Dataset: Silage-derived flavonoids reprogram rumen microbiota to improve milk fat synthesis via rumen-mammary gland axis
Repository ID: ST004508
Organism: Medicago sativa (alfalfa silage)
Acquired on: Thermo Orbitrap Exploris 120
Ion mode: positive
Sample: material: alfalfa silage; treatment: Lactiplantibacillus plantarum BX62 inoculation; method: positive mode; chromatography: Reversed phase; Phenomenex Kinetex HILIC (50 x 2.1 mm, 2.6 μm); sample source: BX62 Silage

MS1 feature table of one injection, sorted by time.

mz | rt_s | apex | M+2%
171.0588 | 271 | 2.3e6 | -
395.2771 | 271 | 2.3e6 | -
227.1215 | 271 | 2.0e6 | -
314.3416 | 271 | 1.5e6 | -
437.2875 | 271 | 1.3e6 | -
328.2488 | 272 | 1.8e6 | -
743.4362 | 272 | 1.3e6 | -
301.1409 | 272 | 9.5e6 | -
556.4424 | 272 | 5.2e6 | -
149.0231 | 272 | 4.4e6 | -
561.3972 | 272 | 3.6e6 | -
313.2736 | 272 | 3.3e6 | -
392.2791 | 272 | 1.7e6 | -
309.2787 | 272 | 1.6e6 | -
417.2789 | 272 | 1.6e6 | -
1070.0586 | 272 | 1.4e6 | -
344.2783 | 272 | 4.0e6 | -
318.2401 | 272 | 3.5e6 | -
336.2513 | 272 | 2.7e6 | -
539.4151 | 272 | 2.3e6 | -
354.2626 | 272 | 2.0e6 | -
331.2842 | 272 | 1.3e6 | -
382.2949 | 273 | 9.1e6 | -
309.2422 | 273 | 6.0e6 | -
320.2567 | 273 | 2.9e6 | -
400.3057 | 273 | 2.6e6 | -
1091.5392 | 273 | 2.5e6 | 24
309.2061 | 273 | 2.5e6 | -
359.2790 | 273 | 2.2e6 | -
331.1878 | 273 | 1.4e6 | -
923.4993 | 273 | 1.3e6 | -
235.1690 | 273 | 7.8e6 | -
261.2211 | 273 | 7.1e6 | -
377.2086 | 273 | 6.8e6 | -
376.2843 | 273 | 5.8e6 | -
263.2004 | 273 | 5.6e6 | -
467.3481 | 273 | 4.7e6 | -
297.2423 | 273 | 4.4e6 | -
277.1799 | 273 | 2.4e6 | -
470.3479 | 273 | 2.4e6 | -
201.1483 | 273 | 2.4e6 | -
454.3165 | 273 | 2.0e6 | -
428.3003 | 273 | 1.8e6 | -
271.2419 | 273 | 1.8e6 | -
243.2105 | 273 | 1.7e6 | -
295.1899 | 273 | 1.6e6 | -
217.1585 | 273 | 1.6e6 | -
223.1690 | 273 | 1.5e6 | -
615.4045 | 273 | 1.5e6 | -
456.3327 | 273 | 1.5e6 | -
416.2766 | 273 | 1.3e6 | -
440.3003 | 273 | 1.3e6 | -
492.3161 | 273 | 1.3e6 | -
239.1791 | 273 | 1.3e6 | -
551.2651 | 274 | 5.5e6 | -
419.2403 | 274 | 4.7e6 | -
442.3161 | 274 | 2.5e6 | -
355.2841 | 274 | 2.2e6 | -
414.2846 | 274 | 1.8e6 | -
453.2821 | 274 | 1.3e6 | -
109.1010 | 274 | 1.3e6 | -
241.1796 | 274 | 5.1e6 | -
265.2161 | 274 | 3.0e6 | -
278.1882 | 274 | 1.5e6 | -
377.2661 | 274 | 7.3e6 | -
227.1640 | 274 | 6.9e6 | -
181.1221 | 274 | 4.7e6 | -
372.2741 | 274 | 1.9e6 | -
658.5100 | 274 | 1.7e6 | -
383.2574 | 274 | 1.4e6 | -
325.2372 | 275 | 7.8e6 | -
397.2945 | 275 | 2.9e6 | -
347.2578 | 275 | 2.4e6 | -
372.3470 | 275 | 1.6e6 | -
655.4555 | 275 | 1.4e6 | -
405.2610 | 275 | 5.1e6 | -
259.2054 | 275 | 4.6e6 | -
419.2772 | 275 | 2.1e6 | -
653.4389 | 275 | 2.1e6 | -
666.5301 | 275 | 2.0e6 | -
380.2780 | 275 | 1.9e6 | -
398.2886 | 275 | 1.5e6 | -
612.4680 | 275 | 1.3e6 | -
611.4283 | 276 | 5.2e6 | -
377.2297 | 276 | 4.1e6 | -
285.2059 | 276 | 2.0e6 | -
273.2057 | 276 | 1.7e6 | -
355.2478 | 276 | 1.3e6 | -
406.2949 | 276 | 6.6e6 | -
335.2578 | 276 | 5.5e6 | -
333.1825 | 276 | 4.5e6 | -
386.2912 | 276 | 4.2e6 | -
418.3052 | 276 | 2.5e6 | -
470.3841 | 276 | 2.2e6 | -
385.3421 | 276 | 2.1e6 | -
617.4222 | 276 | 2.0e6 | -
428.2773 | 276 | 1.9e6 | -
611.2504 | 276 | 1.9e6 | -
421.2562 | 276 | 1.4e6 | -
668.5461 | 276 | 1.2e6 | -
103.0864 | 277 | 3.9e6 | -
439.3573 | 277 | 2.2e6 | -
614.4840 | 277 | 6.7e6 | 8
619.4400 | 277 | 4.4e6 | 20
557.4568 | 277 | 4.1e6 | 47
622.5042 | 277 | 4.0e6 | -
388.3421 | 277 | 3.1e6 | -
391.2457 | 277 | 1.9e6 | -
670.5612 | 277 | 1.5e6 | -
570.4211 | 277 | 1.5e6 | -
381.2407 | 277 | 1.4e6 | -
340.2842 | 277 | 5.1e6 | -
430.2929 | 277 | 4.4e6 | -
597.4582 | 277 | 3.4e6 | -
374.2899 | 277 | 3.4e6 | -
388.3059 | 277 | 2.8e6 | -
356.3159 | 277 | 2.7e6 | -
943.5183 | 277 | 2.0e6 | -
612.4319 | 277 | 1.8e6 | -
434.3111 | 277 | 1.6e6 | -
444.2783 | 277 | 1.5e6 | -
389.2663 | 278 | 4.9e6 | -
407.2772 | 278 | 3.4e6 | -
249.2210 | 278 | 2.5e6 | -
215.1640 | 278 | 1.5e6 | -
963.4917 | 278 | 2.9e6 | 21
435.2716 | 278 | 2.7e6 | -
941.5104 | 278 | 9.2e6 | -
353.2673 | 278 | 5.2e6 | -
331.2839 | 278 | 2.8e6 | -
344.3157 | 278 | 2.1e6 | -
313.2736 | 278 | 2.0e6 | -
413.2894 | 278 | 1.7e6 | -
203.1792 | 279 | 5.2e6 | -
309.2787 | 279 | 3.5e6 | -
237.1847 | 279 | 2.7e6 | -
409.2736 | 279 | 2.5e6 | -
716.5523 | 279 | 2.3e6 | -
351.2891 | 279 | 2.3e6 | -
354.2628 | 279 | 2.2e6 | -
327.2532 | 279 | 2.1e6 | -
278.1879 | 279 | 1.7e6 | -
391.2828 | 279 | 1.7e6 | -
721.5075 | 279 | 1.6e6 | -
296.1983 | 279 | 1.6e6 | -
753.3858 | 279 | 1.3e6 | -
327.2892 | 279 | 8.7e6 | -
76.0392 | 279 | 3.8e6 | -
74.0600 | 279 | 3.0e6 | -
378.2997 | 280 | 4.3e6 | -
322.2362 | 280 | 1.9e6 | -
331.2243 | 280 | 8.6e6 | -
219.1741 | 280 | 6.9e6 | -
323.2216 | 280 | 6.4e6 | -
349.2735 | 280 | 6.3e6 | -
396.3106 | 280 | 5.3e6 | -
345.2034 | 280 | 5.2e6 | -
345.2999 | 280 | 5.0e6 | -
277.1798 | 280 | 2.8e6 | -
670.5098 | 280 | 1.3e6 | -
345.1828 | 280 | 1.3e6 | -
258.2425 | 280 | 2.0e6 | -
386.3264 | 281 | 9.3e6 | -
314.2686 | 281 | 4.9e6 | -
352.2840 | 281 | 4.8e6 | -
446.2878 | 281 | 3.8e6 | -
289.2160 | 281 | 1.8e6 | -
439.2455 | 281 | 1.5e6 | -
453.3185 | 281 | 1.5e6 | -
241.1796 | 281 | 7.1e6 | -
565.2444 | 281 | 5.3e6 | -
375.2505 | 281 | 5.3e6 | -
643.4182 | 281 | 4.3e6 | -
418.2924 | 281 | 4.2e6 | -
594.2793 | 281 | 3.1e6 | -
342.2999 | 281 | 3.0e6 | -
335.1980 | 281 | 3.0e6 | -
489.3188 | 281 | 3.0e6 | -
201.1483 | 281 | 2.8e6 | -
423.3099 | 281 | 2.6e6 | -
283.2266 | 281 | 2.5e6 | -
547.3605 | 281 | 2.3e6 | -
371.3264 | 281 | 2.2e6 | -
430.3163 | 281 | 2.1e6 | -
398.2899 | 281 | 2.1e6 | -
599.4101 | 281 | 2.0e6 | -
483.3233 | 281 | 1.8e6 | -
502.3554 | 281 | 1.7e6 | -
447.2716 | 281 | 1.5e6 | -
483.3805 | 281 | 1.2e6 | -
639.2451 | 281 | 8.1e6 | 13
299.2579 | 281 | 7.7e6 | -
377.2664 | 281 | 7.3e6 | -
298.2738 | 281 | 7.2e6 | -
672.5252 | 281 | 7.0e6 | -
367.2629 | 281 | 5.7e6 | -
403.2456 | 281 | 5.5e6 | -
597.5091 | 281 | 5.2e6 | -
655.4989 | 281 | 4.5e6 | -
645.4333 | 281 | 3.9e6 | -
554.5142 | 281 | 3.5e6 | -
677.4807 | 281 | 3.3e6 | -
421.2926 | 281 | 3.3e6 | -
349.2524 | 281 | 2.9e6 | -
355.2840 | 281 | 2.9e6 | -
195.1377 | 281 | 2.3e6 | -
193.1584 | 281 | 2.1e6 | -
485.3241 | 281 | 1.9e6 | -
377.3046 | 281 | 1.9e6 | -
211.1690 | 281 | 1.9e6 | -
207.1741 | 281 | 1.9e6 | -
225.1847 | 281 | 1.9e6 | -
709.4772 | 281 | 1.9e6 | -
415.2822 | 281 | 1.7e6 | -
175.1478 | 281 | 1.6e6 | -
197.1533 | 281 | 1.6e6 | -
455.3531 | 281 | 1.6e6 | -
97.1009 | 281 | 1.5e6 | -
491.3728 | 281 | 1.5e6 | -
487.3407 | 281 | 1.5e6 | -
172.1330 | 281 | 1.4e6 | -
185.1533 | 281 | 1.4e6 | -
431.2770 | 281 | 1.4e6 | -
454.3530 | 281 | 1.4e6 | -
189.1635 | 281 | 1.3e6 | -
111.1166 | 281 | 1.3e6 | -
491.3358 | 281 | 1.3e6 | -
320.2556 | 282 | 6.2e6 | -
665.2968 | 282 | 5.2e6 | -
280.2632 | 282 | 4.9e6 | -
433.2924 | 282 | 4.8e6 | -
357.2997 | 282 | 4.3e6 | -
440.2795 | 282 | 3.7e6 | -
409.2929 | 282 | 3.7e6 | -
462.2617 | 282 | 3.3e6 | -
321.2783 | 282 | 2.6e6 | -
657.3975 | 282 | 2.5e6 | -
370.2948 | 282 | 2.3e6 | -
403.2818 | 282 | 2.3e6 | -
462.3217 | 282 | 2.2e6 | -
529.3503 | 282 | 2.1e6 | -
413.3020 | 282 | 2.1e6 | -
531.3658 | 282 | 2.0e6 | -
435.3081 | 282 | 2.0e6 | -
417.2980 | 282 | 2.0e6 | -
469.3661 | 282 | 1.8e6 | -
641.4033 | 282 | 1.8e6 | -
543.3290 | 282 | 1.8e6 | -
401.2665 | 282 | 1.7e6 | -
385.3140 | 282 | 1.6e6 | -
416.2759 | 282 | 1.5e6 | -
395.2559 | 282 | 1.5e6 | -
394.2944 | 282 | 1.5e6 | -
411.3101 | 282 | 1.2e6 | -
593.2758 | 282 | 7.5e6 | -
923.4993 | 282 | 4.2e6 | 18
464.2770 | 282 | 3.8e6 | -
400.3420 | 282 | 3.4e6 | -
647.4501 | 282 | 2.5e6 | -
811.4475 | 282 | 1.8e6 | -
423.2510 | 282 | 1.8e6 | -
635.4154 | 282 | 1.6e6 | -
398.3268 | 282 | 1.6e6 | -
463.3044 | 282 | 1.4e6 | -
699.4444 | 282 | 1.4e6 | -
525.3922 | 282 | 1.3e6 | -
315.2528 | 282 | 1.3e6 | -
449.2872 | 282 | 1.3e6 | -
426.2679 | 282 | 1.2e6 | -
774.5933 | 282 | 2.7e6 | -
757.5660 | 282 | 1.9e6 | -
526.4461 | 282 | 1.8e6 | -
421.2560 | 282 | 1.4e6 | -
779.5489 | 282 | 1.3e6 | -
617.4056 | 282 | 1.2e6 | -
103.0864 | 283 | 6.0e6 | -
76.0392 | 283 | 3.6e6 | -
372.3107 | 283 | 3.0e6 | -
88.0755 | 283 | 2.3e6 | -
101.0707 | 283 | 1.7e6 | -
388.3423 | 283 | 1.6e6 | -
608.2075 | 283 | 1.4e6 | -
402.3580 | 283 | 1.3e6 | -
455.3848 | 283 | 1.9e6 | -
629.2371 | 284 | 5.9e6 | -
287.2216 | 284 | 2.4e6 | -
667.3122 | 284 | 1.9e6 | -
606.2475 | 284 | 1.5e6 | -
448.3905 | 284 | 1.5e6 | -
639.2816 | 284 | 3.6e6 | -
344.2780 | 284 | 3.2e6 | -
354.2631 | 284 | 1.8e6 | -
639.3179 | 284 | 3.6e6 | -
394.3067 | 285 | 4.6e6 | -
388.3056 | 285 | 3.0e6 | 13
251.2368 | 285 | 1.5e6 | -
309.2787 | 285 | 9.4e6 | -
367.2821 | 285 | 9.3e6 | -
375.2680 | 285 | 7.8e6 | -
595.2554 | 285 | 6.5e6 | 10
344.2559 | 285 | 5.7e6 | -
713.5409 | 285 | 4.7e6 | -
327.2892 | 285 | 4.5e6 | -
338.2684 | 285 | 3.9e6 | -
393.2613 | 285 | 2.4e6 | -
390.3579 | 285 | 1.8e6 | -
393.2786 | 285 | 9.4e6 | -
730.5682 | 285 | 6.7e6 | 10
735.5234 | 285 | 3.8e6 | -
437.2665 | 285 | 2.5e6 | -
333.2399 | 286 | 6.4e6 | -
423.3621 | 286 | 5.4e6 | -
261.2210 | 286 | 4.9e6 | -
356.2792 | 286 | 3.7e6 | -
311.2581 | 286 | 2.5e6 | -
408.3102 | 286 | 2.2e6 | -
341.2836 | 286 | 1.4e6 | -
349.2522 | 286 | 1.3e6 | -
243.2106 | 286 | 1.5e6 | -
832.6354 | 287 | 3.0e6 | -
837.5908 | 287 | 1.6e6 | -
653.2966 | 287 | 6.7e6 | 12
341.2685 | 287 | 6.3e6 | -
359.1981 | 287 | 3.2e6 | -
420.2743 | 287 | 2.7e6 | -
353.3048 | 287 | 2.7e6 | -
428.3004 | 287 | 1.5e6 | -
383.2790 | 287 | 1.4e6 | -
815.6082 | 287 | 1.4e6 | -
551.2654 | 287 | 1.3e6 | -
303.2319 | 287 | 5.7e6 | 41
259.2054 | 287 | 5.0e6 | -
368.3161 | 287 | 3.9e6 | -
352.2457 | 287 | 3.5e6 | -
375.3216 | 287 | 3.5e6 | -
257.1897 | 287 | 3.0e6 | -
170.1174 | 287 | 2.9e6 | -
663.4602 | 287 | 2.3e6 | -
155.1065 | 287 | 2.1e6 | -
241.1947 | 287 | 1.7e6 | -
249.1847 | 287 | 1.6e6 | -
367.2630 | 287 | 1.4e6 | -
361.2141 | 287 | 1.4e6 | -
452.3370 | 287 | 1.4e6 | -
702.3546 | 287 | 1.3e6 | -
209.1534 | 287 | 1.2e6 | -
361.2348 | 288 | 9.5e6 | -
330.3001 | 288 | 5.8e6 | -
109.1010 | 288 | 2.0e6 | -
459.3451 | 288 | 1.7e6 | -
263.2006 | 288 | 1.3e6 | -
510.3777 | 288 | 1.3e6 | -
336.2531 | 288 | 7.6e6 | -
278.2477 | 288 | 4.6e6 | -
441.3368 | 288 | 4.0e6 | -
419.3144 | 288 | 2.8e6 | -
526.4473 | 288 | 2.3e6 | -
372.2742 | 288 | 2.0e6 | -
426.3583 | 288 | 1.5e6 | -
318.2427 | 288 | 1.4e6 | -
310.2733 | 288 | 1.4e6 | -
398.3264 | 289 | 9.5e6 | -
788.6093 | 289 | 6.5e6 | 12
771.5829 | 289 | 4.0e6 | -
696.3953 | 289 | 3.4e6 | -
389.2663 | 289 | 2.6e6 | -
420.3071 | 289 | 2.2e6 | -
409.2942 | 289 | 1.6e6 | -
454.3538 | 289 | 1.4e6 | -
439.3579 | 289 | 1.4e6 | -
380.3156 | 289 | 6.6e6 | -
576.4991 | 289 | 4.0e6 | -
793.5645 | 289 | 3.5e6 | -
354.2995 | 289 | 3.5e6 | -
701.3508 | 289 | 3.2e6 | -
74.0600 | 289 | 2.5e6 | -
100.0755 | 289 | 1.8e6 | -
468.3883 | 289 | 1.3e6 | -
895.6330 | 289 | 1.3e6 | -
426.3007 | 290 | 5.9e6 | -
457.3311 | 290 | 4.1e6 | -
503.3370 | 290 | 2.8e6 | -
599.4457 | 290 | 2.7e6 | -
603.4307 | 290 | 2.7e6 | -
890.6768 | 290 | 2.6e6 | -
627.4232 | 290 | 2.1e6 | -
485.3374 | 290 | 2.1e6 | -
437.3274 | 290 | 1.6e6 | -
373.3058 | 290 | 1.5e6 | -
679.3695 | 290 | 1.3e6 | -
622.4681 | 290 | 1.3e6 | -
380.2882 | 290 | 1.2e6 | -
466.2930 | 290 | 2.2e6 | -
287.0549 | 290 | 1.5e6 | -
589.4467 | 290 | 1.3e6 | -
587.4309 | 290 | 1.3e6 | -
188.1279 | 290 | 5.2e6 | -
578.2764 | 290 | 1.7e6 | -
488.3623 | 290 | 1.5e6 | -
659.5204 | 290 | 1.2e6 | -
